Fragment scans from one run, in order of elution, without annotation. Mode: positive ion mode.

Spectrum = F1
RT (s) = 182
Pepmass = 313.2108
m/e	norm. int.
105.033	501
114.064	75
138.078	55
149.059	1000
150.062	56
177.136	69
211.004	55
219.062	59
225.066	72
243.079	50
249.158	225
253.155	50
267.170	111
311.149	54
313.210	164

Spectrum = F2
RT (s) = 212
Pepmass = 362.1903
m/e	norm. int.
105.033	201
163.077	148
175.069	113
233.070	123
234.079	166
362.189	1000

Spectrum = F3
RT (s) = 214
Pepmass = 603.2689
m/e	norm. int.
209.046	30
227.058	509
228.061	43
245.069	467
246.072	41
263.080	199
415.163	1000
416.167	219
417.167	43

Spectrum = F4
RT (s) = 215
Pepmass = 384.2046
m/e	norm. int.
149.099	59
270.949	68
365.178	65
384.204	1000

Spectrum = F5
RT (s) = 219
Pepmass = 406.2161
m/e	norm. int.
121.069	44
327.142	45
391.229	46
403.224	50
406.215	1000

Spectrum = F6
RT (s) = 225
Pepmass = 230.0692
m/e	norm. int.
77.039	96
92.999	43
95.047	29
100.990	91
105.033	868
106.036	86
117.000	45
119.084	37
144.078	81
145.016	102
145.089	123
147.982	194
149.059	452
150.061	47
158.096	23
160.110	61
160.990	1000
161.993	73
163.028	54
165.997	35
166.991	24
179.000	762
180.005	37
183.999	24
187.108	20
197.011	267
198.015	38
215.022	79

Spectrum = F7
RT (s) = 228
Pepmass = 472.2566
m/e	norm. int.
149.096	33
233.077	82
301.099	30
469.256	62
469.747	33
470.259	29
472.257	1000

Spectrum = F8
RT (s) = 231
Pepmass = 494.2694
m/e	norm. int.
89.060	50
114.066	46
160.987	46
491.211	48
492.272	62
494.271	1000

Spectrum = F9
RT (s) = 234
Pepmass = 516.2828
m/e	norm. int.
149.011	36
233.076	35
333.062	234
334.068	83
349.026	68
367.038	38
385.043	44
513.237	41
513.274	64
513.774	39
516.282	1000

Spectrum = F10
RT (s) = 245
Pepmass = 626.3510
m/e	norm. int.
393.970	21
476.998	24
477.991	23
478.989	38
540.004	31
541.010	110
542.010	43
559.022	28
622.027	70
623.031	1000
624.035	272
626.347	91

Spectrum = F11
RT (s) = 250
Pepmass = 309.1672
m/e	norm. int.
122.061	104
136.074	89
178.120	45
179.128	126
180.135	44
187.069	37
190.127	44
192.143	61
234.139	67
262.217	177
290.211	1000
291.213	248
292.219	37
307.142	36
307.187	67

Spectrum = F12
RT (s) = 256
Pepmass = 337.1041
m/e	norm. int.
123.115	35
335.182	1000
337.105	352

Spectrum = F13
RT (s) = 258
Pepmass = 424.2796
m/e	norm. int.
109.100	63
114.065	1000
123.080	42
125.097	54
127.112	41
131.004	51
139.110	140
147.078	39
151.110	159
155.109	136
161.095	41
165.125	78
173.095	39
181.120	53
193.124	96
211.132	109
223.130	84
237.149	39
247.209	64
257.191	67
275.199	168
293.210	707
294.214	114
311.220	157
312.224	82
351.211	44
421.224	44
424.278	89

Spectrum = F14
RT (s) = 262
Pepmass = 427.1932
m/e	norm. int.
109.103	50
114.065	402
125.095	47
139.111	73
149.095	98
155.105	67
213.045	76
255.085	59
277.138	49
293.212	102
424.283	70
425.215	365
425.279	54
427.191	1000

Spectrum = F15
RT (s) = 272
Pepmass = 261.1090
m/e	norm. int.
131.001	123
160.990	83
161.994	31
165.990	23
178.999	28
197.013	23
261.108	1000

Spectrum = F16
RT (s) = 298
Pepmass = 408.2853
m/e	norm. int.
114.065	1000
165.126	107
179.141	52
277.211	133
295.226	209
296.229	72

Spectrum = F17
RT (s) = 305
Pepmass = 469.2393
m/e	norm. int.
107.083	67
128.147	53
233.077	338
267.127	54
277.067	231
347.122	81
376.194	49
381.093	103
382.100	78
466.261	72
467.227	96
467.255	89
469.242	1000

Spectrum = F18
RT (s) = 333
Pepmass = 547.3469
m/e	norm. int.
97.101	410
107.086	187
125.095	1000
126.097	150
143.106	283
153.090	155
171.099	935
181.124	136
189.110	226
217.139	252
218.145	166
227.128	161
228.131	157
245.138	375
313.192	129
337.104	187
338.115	191
359.247	294
360.244	144
369.232	297
387.238	725
494.004	141
511.320	283
529.355	150
530.343	136
544.337	161
545.302	226
545.349	260

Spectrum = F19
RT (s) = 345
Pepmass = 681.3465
m/e	norm. int.
184.072	51
211.097	59
227.126	48
233.075	68
267.116	111
337.098	69
365.137	218
437.194	1000
438.195	282
453.183	78
459.198	68
493.249	51
494.250	47
642.300	54
647.298	276
648.306	64
678.345	47
678.455	101
679.241	49
679.319	47
679.352	54
679.414	89
679.461	203
681.346	875

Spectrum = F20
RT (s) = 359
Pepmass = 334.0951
m/e	norm. int.
77.038	24
105.032	833
106.036	58
149.059	1000
150.062	109
160.990	496
161.993	43
179.001	281
180.004	21
197.011	151
215.022	59
249.042	57
267.053	44

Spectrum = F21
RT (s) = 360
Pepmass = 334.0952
m/e	norm. int.
77.038	54
105.033	888
106.036	65
149.059	1000
150.062	90
160.990	559
161.994	42
179.001	328
180.005	24
197.011	166
215.023	54
249.044	64
267.053	34

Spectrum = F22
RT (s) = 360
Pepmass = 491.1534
m/e	norm. int.
104.106	25
105.032	732
106.036	79
149.059	1000
150.062	94
160.990	255
179.001	154
184.072	210
197.012	72
215.022	29
249.043	154
267.054	92
273.077	33
285.066	35
327.056	38
334.095	826
335.096	85
345.062	53
353.068	54
371.081	251
372.082	46
389.090	62
399.075	35
475.106	602
476.111	144
477.108	24

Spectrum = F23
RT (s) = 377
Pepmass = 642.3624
m/e	norm. int.
81.068	34
107.085	39
109.101	67
121.100	60
171.104	36
188.092	69
220.036	178
247.239	38
265.255	43
268.060	39
294.071	32
304.075	45
339.287	1000
340.294	234
341.300	34
357.150	45
639.382	40

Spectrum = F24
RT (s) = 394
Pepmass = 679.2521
m/e	norm. int.
337.104	1000
338.109	195
339.112	49
365.136	612
366.138	131
676.401	24

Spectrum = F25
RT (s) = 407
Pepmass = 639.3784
m/e	norm. int.
89.060	24
111.043	10
124.080	11
133.086	39
144.078	17
177.113	21
184.072	13
319.196	27
320.196	31
337.204	32
338.211	41
343.225	71
344.225	11
356.228	10
365.135	60
366.141	39
371.166	17
407.209	16
451.237	9
495.262	15
595.348	14
595.691	18
596.351	10
636.444	39
637.369	50
637.422	20
637.711	42
639.378	1000

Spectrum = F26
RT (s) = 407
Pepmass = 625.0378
m/e	norm. int.
393.972	28
475.996	28
477.991	44
540.008	111
558.021	34
622.032	1000
623.034	177
625.036	121

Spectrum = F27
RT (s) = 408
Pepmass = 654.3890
m/e	norm. int.
315.193	32
335.168	298
336.146	34
337.108	167
338.112	38
353.185	68
365.139	182
366.137	44
371.155	38
371.206	64
389.223	35
551.325	70
556.641	32
556.976	34
595.355	55
601.671	41
610.030	60
610.374	52
610.693	103
625.362	50
650.461	51
651.347	34
651.455	141
652.047	39
652.381	69
652.455	45
652.711	33
654.389	1000

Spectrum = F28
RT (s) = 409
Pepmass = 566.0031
m/e	norm. int.
89.059	13
102.065	10
121.062	33
133.086	31
135.080	8
135.119	9
147.080	9
165.092	10
166.089	9
177.116	10
233.066	11
271.153	9
287.148	8
291.233	14
407.202	18
419.228	8
451.233	11
495.260	11
529.304	10
534.344	12
562.407	13
562.488	11
563.363	20
563.406	21
563.498	15
563.993	110
564.329	94
565.999	1000

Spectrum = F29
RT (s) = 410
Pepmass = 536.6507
m/e	norm. int.
89.060	41
121.064	26
124.082	18
133.086	43
144.077	15
155.067	14
166.090	19
177.115	26
233.072	14
247.209	28
277.098	15
291.232	13
331.174	18
407.203	20
419.229	20
451.236	29
495.260	27
507.287	16
534.340	250
534.645	151
534.842	182
534.976	116
536.649	1000

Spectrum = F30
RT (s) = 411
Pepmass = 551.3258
m/e	norm. int.
121.063	33
133.087	27
165.091	17
166.091	15
177.114	20
199.098	22
233.070	18
244.123	13
247.208	12
271.147	16
287.152	13
319.199	14
375.201	17
383.202	12
407.209	27
441.241	15
451.232	16
458.200	14
463.250	29
495.253	14
496.256	12
507.287	12
522.959	14
527.312	13
548.337	13
549.317	152
549.654	125
551.324	1000

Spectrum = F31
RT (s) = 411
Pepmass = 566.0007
m/e	norm. int.
89.059	16
133.088	54
177.115	18
233.072	44
240.126	17
249.167	16
272.142	17
451.224	17
521.977	26
522.652	27
534.342	23
537.298	20
548.304	16
551.294	18
562.403	76
563.321	27
563.407	254
563.503	21
563.993	67
564.332	69
564.409	47
566.001	1000

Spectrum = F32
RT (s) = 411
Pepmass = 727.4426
m/e	norm. int.
89.059	14
102.067	8
121.064	10
124.081	6
133.086	28
155.099	7
165.091	5
177.112	13
247.206	11
291.231	13
724.434	9
724.936	12
725.440	5
727.440	1000

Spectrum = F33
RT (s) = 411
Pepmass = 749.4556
m/e	norm. int.
89.059	8
121.065	5
133.085	22
165.090	7
166.092	7
177.112	11
247.205	12
291.230	9
746.441	7
749.453	1000

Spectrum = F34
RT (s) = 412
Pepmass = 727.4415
m/e	norm. int.
89.059	12
121.066	6
133.085	18
166.089	6
177.112	12
247.208	9
291.233	6
724.432	9
724.933	6
725.432	6
727.440	1000

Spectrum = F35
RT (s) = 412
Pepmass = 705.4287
m/e	norm. int.
89.060	12
121.066	6
133.086	23
177.113	9
247.209	10
291.234	9
365.138	7
662.373	5
702.419	13
702.925	6
705.427	1000

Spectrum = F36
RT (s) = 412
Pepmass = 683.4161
m/e	norm. int.
89.060	11
121.065	8
133.086	21
177.113	10
247.206	10
291.231	6
640.353	7
680.407	12
680.905	7
683.414	1000

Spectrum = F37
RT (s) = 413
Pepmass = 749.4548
m/e	norm. int.
87.043	5
121.064	7
133.086	23
175.098	9
177.115	11
247.208	7
265.166	5
291.232	13
343.230	5
451.224	6
639.382	6
683.414	16
683.925	10
684.401	5
691.398	10
691.892	11
705.929	12
713.404	6
746.432	20
746.948	10
747.440	14
749.453	1000

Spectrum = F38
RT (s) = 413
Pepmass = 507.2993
m/e	norm. int.
89.059	99
121.064	49
131.051	112
133.086	50
177.111	56
195.066	50
211.097	51
245.146	80
257.146	70
287.154	51
303.116	52
319.193	85
337.203	63
367.295	56
474.296	61
505.308	316
507.298	1000

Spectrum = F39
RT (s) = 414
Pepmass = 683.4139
m/e	norm. int.
89.059	11
121.065	7
133.086	17
165.093	6
177.114	5
239.132	11
247.207	8
257.146	9
275.156	7
343.224	7
385.182	6
439.318	6
680.401	14
680.907	11
681.421	9
683.413	1000

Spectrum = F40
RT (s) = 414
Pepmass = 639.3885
m/e	norm. int.
89.058	9
121.065	5
133.086	14
177.112	6
247.208	12
343.224	11
365.139	7
596.329	5
636.383	13
636.882	9
637.377	8
639.387	1000

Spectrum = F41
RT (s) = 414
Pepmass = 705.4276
m/e	norm. int.
89.059	9
121.066	7
124.082	6
133.087	17
144.078	5
155.101	8
177.112	12
247.212	10
291.230	10
365.139	17
375.193	8
639.385	14
639.893	11
647.363	6
661.898	7
662.879	5
702.403	10
702.752	6
702.910	6
703.096	6
703.446	9
705.427	1000

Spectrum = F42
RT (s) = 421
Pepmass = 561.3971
m/e	norm. int.
561.398	1000

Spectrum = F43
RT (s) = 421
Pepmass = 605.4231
m/e	norm. int.
605.424	1000

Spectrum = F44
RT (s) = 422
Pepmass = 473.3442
m/e	norm. int.
397.174	5
473.345	1000

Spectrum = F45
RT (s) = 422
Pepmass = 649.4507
m/e	norm. int.
337.105	17
385.181	10
629.717	5
646.398	17
646.887	6
647.408	16
649.450	1000

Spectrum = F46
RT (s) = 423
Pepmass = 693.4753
m/e	norm. int.
341.200	14
369.172	22
379.161	14
385.170	9
690.417	195
690.916	152
691.420	58
691.922	25
693.477	1000

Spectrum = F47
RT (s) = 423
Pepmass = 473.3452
m/e	norm. int.
427.315	6
473.345	1000

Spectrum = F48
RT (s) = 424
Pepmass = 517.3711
m/e	norm. int.
385.176	7
517.371	1000

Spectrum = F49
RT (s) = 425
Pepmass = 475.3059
m/e	norm. int.
473.345	1000
475.305	438

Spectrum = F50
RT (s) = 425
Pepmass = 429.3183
m/e	norm. int.
89.059	11
429.319	1000

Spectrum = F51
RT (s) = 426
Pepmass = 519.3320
m/e	norm. int.
516.320	31
516.827	19
517.371	716
519.332	1000

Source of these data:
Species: Homo sapiens
Acquired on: maXis
Study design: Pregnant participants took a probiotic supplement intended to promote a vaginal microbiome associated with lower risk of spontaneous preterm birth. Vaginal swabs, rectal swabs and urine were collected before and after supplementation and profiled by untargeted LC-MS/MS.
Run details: method: C18 RP-UHPLC, positive, Bruker maXis Impact; material: vaginal swab; clinical group: pregnant; treatment: after probiotic supplement
Study: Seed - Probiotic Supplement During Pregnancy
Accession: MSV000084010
